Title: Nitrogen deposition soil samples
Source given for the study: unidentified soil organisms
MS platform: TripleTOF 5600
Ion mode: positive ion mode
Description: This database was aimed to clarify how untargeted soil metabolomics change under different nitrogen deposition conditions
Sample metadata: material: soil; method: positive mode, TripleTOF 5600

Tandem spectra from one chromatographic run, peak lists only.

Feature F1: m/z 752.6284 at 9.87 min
[245.187, 198]; [338.339, 79]; [358.266, 63]; [415.353, 87]; [449.378, 108];
[467.386, 68]; [573.452, 75]; [580.463, 160]; [645.660, 75]; [693.549, 343];
[716.509, 73]; [717.533, 136]; [734.577, 95]; [752.618, 999]

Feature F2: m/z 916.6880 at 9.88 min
[329.248, 278]; [347.258, 755]; [359.334, 125]; [589.516, 107]; [607.545, 378];
[617.493, 131]; [725.531, 379]; [725.566, 999]; [725.597, 442]; [769.496, 97];
[769.567, 341]; [837.664, 191]; [881.681, 117]; [916.683, 239]

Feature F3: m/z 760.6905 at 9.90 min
[355.309, 60]; [367.302, 69]; [384.326, 688]; [401.351, 368]; [665.593, 999];
[683.587, 86]; [683.610, 61]; [683.636, 58]; [701.599, 185]; [701.623, 130];
[701.643, 65]; [707.563, 33]; [725.563, 26]; [760.693, 44]

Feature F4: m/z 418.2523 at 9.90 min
[46.068, 352]; [57.072, 126]; [80.048, 130]; [101.058, 334]; [111.044, 871];
[119.045, 227]; [129.058, 518]; [163.145, 106]; [183.106, 169]; [191.103, 115];
[201.110, 999]; [329.156, 75]; [401.214, 666]; [418.253, 255]

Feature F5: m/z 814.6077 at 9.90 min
[319.219, 81]; [331.226, 33]; [339.279, 33]; [443.319, 210]; [461.326, 468];
[473.321, 39]; [599.485, 33]; [617.498, 34]; [707.599, 162]; [729.530, 256];
[747.525, 160]; [779.560, 95]; [779.644, 38]; [814.596, 999]

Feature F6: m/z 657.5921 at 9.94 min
[81.069, 83]; [105.071, 118]; [109.103, 89]; [358.311, 713]; [375.332, 353];
[384.328, 429]; [401.345, 73]; [401.355, 147]; [401.364, 122]; [604.497, 120];
[639.464, 93]; [639.574, 999]; [639.604, 154]; [640.511, 93]

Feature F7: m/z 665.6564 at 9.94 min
[100.114, 63]; [105.072, 46]; [131.086, 29]; [358.327, 20]; [366.360, 48];
[381.383, 172]; [383.395, 175]; [384.323, 190]; [384.338, 35]; [401.345, 162];
[630.486, 45]; [647.576, 28]; [647.640, 999]; [665.656, 444]

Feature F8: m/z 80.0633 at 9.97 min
[50.017, 206]; [51.025, 334]; [52.031, 22]; [53.040, 999]; [62.016, 21];
[78.034, 375]

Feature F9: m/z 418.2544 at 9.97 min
[46.069, 282]; [101.060, 107]; [111.046, 180]; [129.053, 542]; [130.156, 97];
[183.104, 87]; [201.110, 769]; [311.152, 75]; [329.152, 116]; [401.219, 999];
[418.260, 44]

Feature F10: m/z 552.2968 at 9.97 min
[107.051, 335]; [121.066, 199]; [133.064, 529]; [145.064, 314]; [147.081, 438];
[159.075, 204]; [163.075, 999]; [173.091, 139]; [189.093, 232]; [205.119, 179];
[277.120, 166]; [325.136, 169]; [517.272, 355]; [552.291, 716]

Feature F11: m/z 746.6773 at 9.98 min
[117.068, 28]; [131.084, 21]; [355.299, 44]; [367.306, 49]; [384.326, 487];
[401.352, 372]; [665.598, 999]; [683.606, 156]; [693.625, 49]; [701.615, 443];
[711.525, 20]; [729.671, 24]; [746.667, 29]; [746.688, 54]

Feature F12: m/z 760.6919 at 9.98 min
[355.295, 77]; [367.300, 40]; [384.324, 353]; [401.348, 270]; [665.600, 999];
[683.600, 157]; [683.624, 94]; [697.665, 28]; [701.616, 491]; [707.541, 49];
[725.576, 38]; [725.644, 28]; [743.540, 38]; [760.688, 67]
